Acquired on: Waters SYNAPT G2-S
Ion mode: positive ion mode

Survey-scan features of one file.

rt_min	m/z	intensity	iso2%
3.81	221.161	1.2e2	-
3.81	187.935	1.0e2	-
3.81	236.877	1.0e2	-
3.81	254.865	9.6e1	-
3.83	226.874	9.4e1	-
3.86	252.142	1.7e2	-
3.86	184.939	1.3e2	-
3.86	135.942	1.3e2	-
3.86	171.100	9.6e1	-
3.88	272.930	1.5e2	-
3.88	274.895	1.4e2	-
3.88	155.155	1.3e2	-
3.88	381.120	1.1e2	-
3.88	146.960	1.0e2	-
3.88	135.044	9.5e1	-
3.89	132.980	1.4e2	-
3.89	192.981	1.3e2	-
3.89	220.112	1.2e2	-
3.89	220.905	1.1e2	-
3.89	148.965	1.1e2	-
3.89	160.975	1.0e2	-
3.89	230.144	9.8e1	-
3.89	180.888	8.8e1	-
3.91	183.095	2.3e2	-
3.91	196.135	1.9e2	-
3.91	158.972	1.8e2	-
3.91	248.956	1.4e2	-
3.91	190.964	1.3e2	-
3.91	246.886	1.2e2	-
3.91	304.903	1.0e2	-
3.91	369.082	9.9e1	-
3.91	232.944	8.9e1	-
3.93	214.917	2.4e2	-
3.93	167.928	1.4e2	-
3.93	256.887	1.4e2	-
3.93	179.127	1.2e2	-
3.93	238.943	1.1e2	-
3.93	327.071	1.1e2	-
3.93	199.928	1.1e2	-
3.93	247.904	1.0e2	-
3.93	182.908	9.5e1	-
3.93	248.890	9.3e1	-
3.93	276.895	9.1e1	-
3.93	130.964	8.9e1	-
3.93	318.859	8.8e1	-
3.93	211.918	8.8e1	-
3.94	182.959	1.4e2	-
3.94	192.979	1.2e2	-
3.94	248.929	9.4e1	-
3.96	190.996	2.6e2	-
3.96	391.284	1.2e2	-
3.96	218.940	1.2e2	-
3.96	195.001	1.1e2	-
3.96	112.968	1.0e2	-
3.98	195.921	3.0e2	-
3.98	212.964	2.2e2	-
3.98	248.898	2.0e2	-
3.98	290.890	1.5e2	-
3.98	232.956	1.5e2	-
3.98	166.930	1.4e2	-
3.98	242.894	1.0e2	-
3.98	190.961	9.4e1	-
4.01	172.152	1.7e2	-
4.01	430.240	1.6e2	-
4.01	274.881	1.1e2	-
4.01	168.955	1.1e2	-
4.01	176.948	1.1e2	-
4.01	102.970	1.0e2	-
4.01	208.956	1.0e2	-
4.02	195.120	1.6e2	-
4.02	111.023	1.4e2	-
4.02	203.017	1.3e2	-
4.02	190.872	1.2e2	-
4.02	268.923	1.2e2	-
4.02	180.109	9.9e1	-
4.02	248.942	9.4e1	-
4.04	242.923	1.5e2	-
4.04	228.876	1.4e2	-
4.04	215.931	1.4e2	-
4.04	172.994	1.2e2	-
4.04	172.943	1.2e2	-
4.04	288.926	1.1e2	-
4.06	138.964	2.9e2	-
4.06	172.987	1.9e2	-
4.06	133.979	1.9e2	-
4.06	250.961	1.7e2	-
4.06	179.917	1.3e2	-
4.06	220.179	1.1e2	-
4.06	229.893	1.1e2	-
4.06	176.989	1.1e2	-
4.06	211.939	8.8e1	-
4.07	154.982	1.8e2	-
4.07	210.972	1.4e2	-
4.07	371.099	1.3e2	-
4.07	172.974	1.2e2	-
4.07	244.865	1.1e2	-
4.07	241.885	9.5e1	-
4.07	176.915	9.1e1	-
4.09	194.909	1.6e2	-
4.09	139.962	1.5e2	-
4.09	193.930	1.4e2	-
4.09	251.164	1.3e2	-
4.09	308.899	1.1e2	-
4.09	226.925	1.1e2	-
4.09	135.045	1.0e2	-
4.09	140.980	9.3e1	-
4.09	220.112	9.2e1	-
4.09	304.890	8.8e1	-
4.11	212.935	1.5e2	-
4.11	153.003	1.3e2	-
4.11	193.907	1.2e2	-
4.11	244.929	1.0e2	-
4.12	190.946	2.0e2	-
4.12	280.871	2.0e2	-
4.12	170.925	1.8e2	-
4.12	264.911	1.7e2	-
4.12	256.899	9.3e1	-
4.15	176.979	1.5e2	-
4.15	248.941	1.4e2	-
4.15	270.887	1.1e2	-
4.15	180.960	1.1e2	-
4.15	269.916	1.0e2	-
4.17	248.900	2.3e2	-
4.17	174.949	1.7e2	-
4.19	171.977	1.5e2	-
4.19	104.963	1.4e2	-
4.19	177.956	1.4e2	-
4.19	131.085	1.3e2	-
4.19	187.003	1.3e2	-
4.19	160.975	1.2e2	-
4.19	178.923	1.2e2	-
4.19	282.052	1.1e2	-
4.19	248.862	1.1e2	-
4.19	184.938	9.9e1	-
4.19	250.920	9.9e1	-
4.19	256.263	8.8e1	-
4.20	188.934	1.3e2	-
4.20	153.952	1.0e2	-
4.20	182.954	9.3e1	-
4.20	232.169	9.2e1	-
4.22	244.934	2.2e2	-
4.22	136.922	1.4e2	-
4.22	258.904	1.2e2	-
4.22	232.927	1.2e2	-
4.22	278.834	1.0e2	-
4.22	249.183	1.0e2	-
4.22	179.124	9.0e1	-
4.24	194.927	1.8e2	-
4.24	296.845	1.6e2	-
4.24	270.917	1.6e2	-
4.24	185.912	1.5e2	-
4.24	167.019	1.5e2	-
4.24	228.946	1.4e2	-
4.24	246.887	1.4e2	-
4.24	192.139	1.3e2	-
4.24	245.866	1.2e2	-
4.24	235.169	1.2e2	-
4.24	190.874	1.2e2	-
4.24	423.131	9.3e1	-
4.25	190.951	2.5e2	-
4.25	204.946	1.9e2	-
4.25	224.927	1.5e2	-
4.25	203.016	1.4e2	-
4.25	284.896	1.4e2	-
4.25	274.899	1.3e2	-
4.25	242.921	1.3e2	-
4.25	240.893	1.1e2	-
4.25	136.939	1.0e2	-
4.25	258.863	9.4e1	-
4.25	273.882	9.1e1	-
4.25	188.128	8.9e1	-
4.27	212.918	2.3e2	-
4.27	184.993	2.1e2	-
4.27	262.861	1.6e2	-
4.27	192.925	1.3e2	-
4.30	146.906	1.3e2	-
4.30	210.951	1.3e2	-
4.32	140.967	2.4e2	-
4.32	220.934	1.1e2	-
4.32	258.899	1.1e2	-
4.32	213.164	1.0e2	-
4.32	244.909	9.3e1	-
4.33	152.979	2.0e2	-
4.33	276.907	2.0e2	-
4.33	136.953	1.8e2	-
4.33	190.947	1.6e2	-
4.33	286.892	1.2e2	-
4.33	298.884	1.1e2	-
4.33	226.923	1.1e2	-
4.33	108.958	9.9e1	-
4.35	202.895	2.5e2	-
4.35	130.982	1.4e2	-
4.35	192.980	1.2e2	-
4.35	258.950	1.2e2	-
4.35	244.885	1.0e2	-
4.35	116.964	9.5e1	-
4.35	230.144	8.9e1	-
4.37	260.917	1.6e2	-
4.37	186.891	1.3e2	-
4.37	176.913	1.2e2	-
4.37	316.867	1.2e2	-
4.37	414.265	1.1e2	-
4.37	154.976	9.8e1	-
4.37	264.873	8.8e1	-
4.38	191.085	2.0e2	-
4.38	318.871	1.6e2	-
4.38	220.905	1.4e2	-
4.38	252.144	1.4e2	-
4.38	135.043	1.4e2	-
4.38	208.910	1.1e2	-
4.38	164.915	9.8e1	-
4.38	166.929	9.8e1	-
4.40	162.937	3.3e2	-
4.40	194.908	1.4e2	-
4.40	250.898	1.0e2	-
4.40	258.885	9.3e1	-
4.42	191.143	2.2e2	-
4.42	197.923	2.2e2	-
4.42	158.971	2.0e2	-
4.42	250.964	1.9e2	-
4.42	185.030	1.5e2	-
4.42	139.962	1.0e2	-
4.42	300.863	9.4e1	-
4.42	236.878	9.3e1	-
4.42	355.069	9.0e1	-
4.42	314.854	8.8e1	-
4.45	245.077	2.0e2	-
4.45	198.909	1.4e2	-
4.45	118.968	1.2e2	-
4.45	175.130	1.1e2	-
4.46	240.888	1.9e2	-
4.48	217.104	1.9e2	-
4.48	182.981	1.6e2	-
4.48	131.085	1.5e2	-
4.48	172.942	1.4e2	-
4.48	278.902	1.3e2	-
4.48	114.948	1.1e2	-
4.48	459.810	1.1e2	-
4.48	251.122	1.1e2	-
4.50	184.939	1.6e2	-
4.50	228.875	1.6e2	-
4.50	279.158	1.0e2	-
4.51	176.970	1.4e2	-
4.51	136.922	1.4e2	-
4.51	230.944	1.3e2	-
4.51	164.930	1.2e2	-
4.51	278.834	1.2e2	-
4.51	284.894	1.1e2	-
4.51	244.918	9.3e1	-
4.53	246.862	2.4e2	-
4.53	194.940	1.6e2	-
4.53	150.968	1.5e2	-
4.53	274.880	1.4e2	-
4.53	232.926	1.2e2	-
4.53	180.907	1.1e2	-
4.53	211.939	1.0e2	-
4.53	212.948	9.8e1	-
4.53	153.954	9.3e1	-
4.55	229.893	1.6e2	-
4.55	140.980	1.4e2	-
4.55	179.127	1.3e2	-
4.55	371.100	1.2e2	-
4.55	168.954	1.1e2	-
4.55	213.930	9.7e1	-
4.55	435.165	9.4e1	-
4.56	134.920	1.5e2	-
4.56	182.980	1.4e2	-
4.56	246.884	1.3e2	-
4.56	149.918	1.3e2	-
4.56	286.894	9.9e1	-
4.56	300.874	9.3e1	-
4.56	197.152	9.1e1	-
4.59	175.952	1.8e2	-
4.59	136.990	1.4e2	-
4.59	166.947	1.2e2	-
4.59	258.150	1.1e2	-
4.59	221.163	1.1e2	-
4.61	176.981	1.9e2	-
4.61	158.973	1.8e2	-
4.61	179.911	1.5e2	-
4.61	304.886	1.2e2	-
4.63	280.872	1.9e2	-
4.63	188.927	1.9e2	-
4.63	172.986	1.5e2	-
4.63	430.246	1.2e2	-
4.63	319.085	1.2e2	-
4.63	258.894	1.1e2	-
4.63	144.959	1.0e2	-
4.63	184.887	9.1e1	-
4.64	134.974	1.3e2	-
4.64	162.969	1.1e2	-
4.64	318.864	9.7e1	-
4.66	272.879	2.3e2	-
4.66	186.922	1.7e2	-
4.66	175.971	1.4e2	-
4.66	195.913	1.3e2	-
4.66	135.941	1.3e2	-
4.66	132.980	1.2e2	-
4.66	238.941	1.1e2	-
4.66	157.961	9.6e1	-
4.66	152.930	9.4e1	-
4.68	137.964	1.8e2	-
4.68	153.003	1.7e2	-
4.68	212.935	1.5e2	-
4.68	194.911	1.2e2	-
4.68	297.081	1.2e2	-
4.68	114.968	1.2e2	-
4.68	296.841	1.1e2	-
4.68	220.179	1.1e2	-
4.68	237.947	1.0e2	-
4.68	112.968	9.8e1	-
4.68	158.927	9.7e1	-
4.69	178.949	2.1e2	-
4.69	230.956	1.8e2	-
4.69	194.908	1.6e2	-
4.69	184.991	1.6e2	-
4.69	134.920	1.4e2	-
4.69	121.065	1.0e2	-
4.69	220.112	9.6e1	-
4.69	183.911	9.3e1	-
4.71	223.063	1.8e2	-
4.71	213.934	1.5e2	-
4.71	192.982	1.2e2	-
4.71	239.162	1.2e2	-
4.71	102.971	1.2e2	-
4.71	258.863	1.2e2	-
4.71	136.939	1.0e2	-
4.71	264.897	9.8e1	-
4.71	210.971	8.8e1	-
4.74	190.943	1.6e2	-
4.74	111.023	1.4e2	-
4.74	174.934	1.3e2	-
4.74	203.015	1.2e2	-
4.74	267.129	9.6e1	-
4.76	248.941	1.3e2	-
4.76	150.968	1.3e2	-
4.76	256.900	1.1e2	-
4.76	153.954	9.9e1	-
4.76	234.933	9.4e1	-
4.76	180.909	9.4e1	-
4.76	246.887	8.8e1	-
4.77	198.921	2.0e2	-
4.77	232.909	2.0e2	-
4.77	290.888	1.2e2	-
4.77	182.955	1.1e2	-
4.77	181.009	9.3e1	-
4.77	579.159	8.9e1	-
4.79	170.924	1.9e2	-
4.79	299.293	1.7e2	-
4.79	130.032	1.3e2	-
4.79	273.882	1.1e2	-
4.79	302.895	1.0e2	-
4.81	184.993	1.8e2	-
4.81	414.269	1.7e2	-
4.81	130.982	1.6e2	-
4.81	232.927	1.1e2	-
4.81	232.960	1.1e2	-
4.81	226.926	1.1e2	-
4.81	300.874	9.6e1	-
4.81	233.183	9.6e1	-
4.81	224.915	9.0e1	-
4.82	216.940	2.1e2	-
4.82	203.003	2.0e2	-
4.82	190.986	1.7e2	-
4.82	318.868	1.6e2	-
4.82	175.972	1.4e2	-
4.82	172.992	1.4e2	-
4.82	430.242	1.3e2	-
4.82	292.891	1.0e2	-
4.82	175.130	9.8e1	-
4.82	154.981	9.8e1	-
4.82	158.969	9.8e1	-
4.84	365.107	1.8e2	-
4.84	182.980	1.4e2	-
4.84	298.879	1.3e2	-
4.84	186.185	1.0e2	-
4.84	179.126	9.1e1	-
4.86	190.996	2.4e2	-
4.86	164.969	1.7e2	-
4.86	117.946	1.7e2	-
4.89	228.945	1.4e2	-
4.89	208.956	1.4e2	-
4.89	188.935	1.4e2	-
4.89	184.939	1.2e2	-
4.89	162.968	1.1e2	-
4.89	215.930	9.7e1	-
4.90	136.921	1.3e2	-
4.90	262.863	1.2e2	-
4.90	166.945	1.2e2	-
4.90	297.083	1.2e2	-
4.90	198.911	1.2e2	-
4.90	232.887	9.4e1	-
4.90	303.079	9.3e1	-
4.92	248.898	2.0e2	-
4.92	178.951	1.8e2	-
4.92	264.912	1.5e2	-
4.92	164.930	1.3e2	-
4.92	195.913	1.3e2	-
4.92	194.999	9.1e1	-
4.94	250.963	1.8e2	-
